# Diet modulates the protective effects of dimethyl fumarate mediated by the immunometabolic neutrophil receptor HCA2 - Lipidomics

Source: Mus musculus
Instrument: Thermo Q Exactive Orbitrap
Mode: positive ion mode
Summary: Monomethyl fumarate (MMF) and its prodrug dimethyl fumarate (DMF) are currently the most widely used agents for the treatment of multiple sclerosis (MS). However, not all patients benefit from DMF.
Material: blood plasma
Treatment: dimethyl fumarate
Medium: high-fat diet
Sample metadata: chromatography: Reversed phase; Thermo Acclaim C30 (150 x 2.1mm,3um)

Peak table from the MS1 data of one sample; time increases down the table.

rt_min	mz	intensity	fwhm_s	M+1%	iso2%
1.18	914.545	8.3e6	16	64	-
1.20	528.325	1.1e7	9	-	-
1.20	892.534	1.0e7	9	74	-
1.20	558.658	9.6e6	9	81	-
1.20	601.701	9.1e6	5	-	-
1.20	529.308	7.9e6	12	-	-
1.20	588.343	7.8e6	20	-	-
1.20	521.981	5.5e6	6	-	-
1.20	1238.719	5.4e6	18	-	-
1.20	1106.644	5.3e6	18	-	-
1.20	851.485	4.9e6	14	-	-
1.20	818.484	4.6e6	8	-	-
1.20	743.930	2.6e6	17	-	-
1.23	675.383	9.7e6	13	-	-
1.23	630.855	8.6e6	5	-	-
1.23	525.283	8.4e6	10	-	-
1.23	589.307	7.7e6	10	76	-
1.23	859.474	7.0e6	8	-	-
1.23	437.232	7.0e6	12	-	-
1.23	719.910	5.9e6	13	-	-
1.23	639.345	5.7e6	15	-	-
1.23	705.884	5.2e6	18	-	-
1.23	721.414	5.1e6	17	46	-
1.23	732.406	4.8e6	14	-	-
1.23	549.308	3.9e6	20	-	-
1.23	393.205	3.2e6	9	-	-
1.23	784.478	3.1e6	13	-	-
1.23	497.231	2.4e6	15	-	-
1.26	1523.804	9.5e6	15	-	-
1.26	806.958	8.9e6	12	116	-
1.26	993.527	8.3e6	6	-	-
1.26	935.474	8.1e6	14	140	-
1.26	682.868	7.8e6	13	61	-
1.26	1551.856	7.4e6	10	-	-
1.26	481.258	7.3e6	12	-	-
1.26	1507.832	6.7e6	13	94	-
1.26	836.958	6.3e6	15	144	-
1.26	1567.830	5.9e6	11	65	-
1.26	785.407	5.9e6	11	-	-
1.26	829.433	5.6e6	10	-	-
1.26	880.984	5.2e6	15	-	-
1.26	1007.552	4.8e6	9	-	-
1.26	608.841	4.8e6	10	-	-
1.26	585.283	4.2e6	9	-	-
1.26	902.996	3.9e6	14	-	-
1.26	859.974	3.5e6	13	-	-
1.26	657.359	3.0e6	11	-	-
1.26	352.040	2.9e6	9	-	-
1.29	1347.700	1.0e7	9	44	-
1.29	1391.727	9.4e6	9	85	-
1.29	1479.777	9.3e6	15	81	-
1.29	1155.625	9.2e6	11	80	-
1.29	1243.675	9.1e6	13	87	-
1.29	870.938	8.7e6	13	-	-
1.29	1215.623	8.6e6	11	-	-
1.29	1375.754	8.4e6	13	103	-
1.29	1419.778	8.3e6	13	73	-
1.29	1111.597	8.2e6	15	51	-
1.29	671.319	7.7e6	9	111	-
1.29	963.525	7.4e6	11	129	-
1.29	1171.598	6.9e6	11	-	-
1.29	872.996	5.9e6	15	91	-
1.29	757.354	5.5e6	14	-	-
1.29	653.329	5.4e6	10	-	-
1.29	613.335	5.3e6	10	-	-
1.29	1595.880	5.2e6	10	-	-
1.29	873.458	4.7e6	13	-	-
1.29	629.309	2.8e6	11	-	-
1.33	660.855	4.1e6	18	-	-
1.33	534.633	3.7e6	15	-	-
1.33	578.659	3.5e6	13	-	-
1.33	673.334	3.1e6	10	-	-
1.33	330.059	2.9e6	10	-	-
1.37	708.420	2.8e6	11	-	-
1.41	774.457	5.4e6	11	-	-
1.41	616.044	3.6e6	8	-	-
1.41	1150.671	2.9e6	8	-	-
1.41	395.267	2.6e6	14	-	-
1.46	315.077	9.0e6	11	-	-
1.46	293.096	5.2e6	13	-	-
1.46	331.042	5.0e6	11	-	-
1.51	302.017	1.2e6	18	-	-
1.51	820.522	1.0e6	10	-	-
1.51	369.261	9.9e5	10	-	-
1.56	427.264	8.2e6	15	22	-
1.56	504.168	7.0e6	10	25	-
1.56	512.331	3.0e6	11	24	-
1.56	443.237	2.7e6	13	-	-
1.56	321.240	1.3e6	9	25	-
1.56	467.270	9.4e5	13	-	-
1.56	250.176	7.5e5	13	-	-
1.56	776.495	5.2e5	11	-	-
1.56	641.076	4.9e5	9	-	-
1.56	425.248	4.0e5	11	-	-
1.56	732.467	2.2e5	15	-	-
1.60	353.227	3.3e6	16	20	-
1.60	501.286	2.3e6	9	30	-
1.60	369.201	1.4e6	15	23	-
1.60	289.105	1.3e6	11	15	-
1.60	389.154	1.2e6	11	-	-
1.60	439.275	1.0e6	13	-	-
1.60	295.225	9.9e5	11	-	-
1.60	302.148	8.9e5	11	-	-
1.60	335.146	6.4e5	9	-	-
1.60	279.092	6.0e5	9	-	-
1.60	534.313	5.0e5	11	-	-
1.60	655.752	4.5e5	9	-	-
1.60	350.147	4.0e5	9	-	-
1.60	611.726	3.8e5	11	-	-
1.60	464.280	3.6e5	11	-	-
1.60	261.144	3.4e5	8	-	-
1.60	695.093	2.7e5	13	-	-
1.60	705.046	2.4e5	19	-	-
1.60	996.127	1.8e5	21	-	-
1.60	403.005	1.7e5	18	-	-
1.63	405.128	6.2e5	11	-	-
1.63	799.009	5.4e5	13	-	-
1.63	833.528	4.5e5	21	-	-
1.63	471.265	3.9e5	10	-	-
1.63	697.445	3.7e5	14	-	-
1.63	612.395	3.6e5	8	-	-
1.63	772.482	3.2e5	10	-	-
1.63	629.148	3.0e5	16	-	-
1.63	726.023	2.8e5	36	-	-
1.63	754.984	2.7e5	9	-	-
1.63	339.249	2.6e5	10	-	-
1.63	685.773	2.4e5	11	-	-
1.63	698.025	2.1e5	34	-	-
1.63	363.177	1.7e5	8	-	-
1.67	753.471	7.1e5	24	53	-
1.67	301.096	4.2e5	10	-	-
1.67	435.211	3.3e5	9	-	-
1.67	264.194	3.2e5	8	-	-
1.67	349.139	2.9e5	10	-	-
1.67	866.054	2.5e5	12	-	-
1.67	303.120	2.5e5	9	-	-
1.67	1012.098	2.4e5	16	-	-
1.67	365.170	2.0e5	10	-	-
1.67	538.346	1.8e5	12	-	-
1.67	333.165	1.8e5	11	-	-
1.67	661.080	1.7e5	16	-	-
1.67	453.164	1.7e5	11	-	-
1.69	316.163	6.4e5	11	-	-
1.69	368.277	5.2e5	11	-	-
1.69	263.080	2.8e5	9	-	-
1.69	344.277	2.7e5	10	-	-
1.69	682.059	2.7e5	30	-	-
1.69	769.443	2.5e5	17	-	-
1.69	635.410	2.3e5	16	-	-
1.69	856.042	2.2e5	16	-	-
1.69	419.237	2.2e5	11	-	-
1.69	944.604	2.0e5	21	-	-
1.73	560.331	3.9e5	26	40	-
1.73	877.555	3.2e5	20	-	-
1.73	720.010	3.0e5	30	-	-
1.73	653.455	2.2e5	16	-	-
1.76	409.253	1.5e6	14	25	-
1.76	425.227	1.2e6	12	35	-
1.76	343.293	5.6e5	10	-	-
1.76	411.269	3.6e5	19	34	-
1.76	365.274	2.9e5	12	-	-
1.76	650.084	2.6e5	10	-	-
1.76	542.318	2.1e5	13	-	-
1.76	337.102	2.0e5	6	-	-
1.76	679.770	1.8e5	23	-	-
1.76	922.081	1.8e5	7	132	-
1.76	381.248	1.7e5	9	-	-
1.78	636.161	2.2e5	17	-	-
1.78	367.242	1.7e5	11	-	-
1.81	878.056	2.1e5	15	-	-
1.81	650.754	1.9e5	20	-	-
1.83	540.362	9.1e5	11	27	-
1.83	679.434	5.9e5	38	-	-
1.83	394.292	5.0e5	11	29	-
1.83	704.042	3.3e5	41	-	-
1.83	304.297	2.3e5	11	-	-
1.83	665.429	2.1e5	18	-	-
1.83	695.407	1.7e5	20	-	-
1.88	370.292	1.1e6	10	24	-
1.88	337.232	3.7e5	14	-	-
1.88	347.014	3.3e5	8	-	-
1.88	878.563	2.9e5	34	-	-
1.88	655.271	2.4e5	16	44	-
1.88	438.317	2.1e5	11	-	-
1.88	523.278	2.0e5	10	-	-
1.88	635.744	1.9e5	20	-	-
1.91	534.315	9.7e5	10	29	-
1.91	490.289	7.1e5	11	-	-
1.91	680.439	2.9e5	36	-	-
1.91	556.296	2.1e5	11	-	-
1.93	335.216	2.3e6	11	18	-
1.93	351.190	1.2e6	10	20	7
1.93	835.038	2.9e5	20	-	-
1.93	415.201	2.3e5	10	-	-
1.93	466.289	1.7e5	13	-	-
1.97	381.258	4.4e5	13	23	-
1.97	413.284	3.3e5	11	24	-
1.97	879.064	2.5e5	36	-	-
1.97	414.318	1.8e5	13	-	-
1.97	397.232	1.7e5	11	-	-
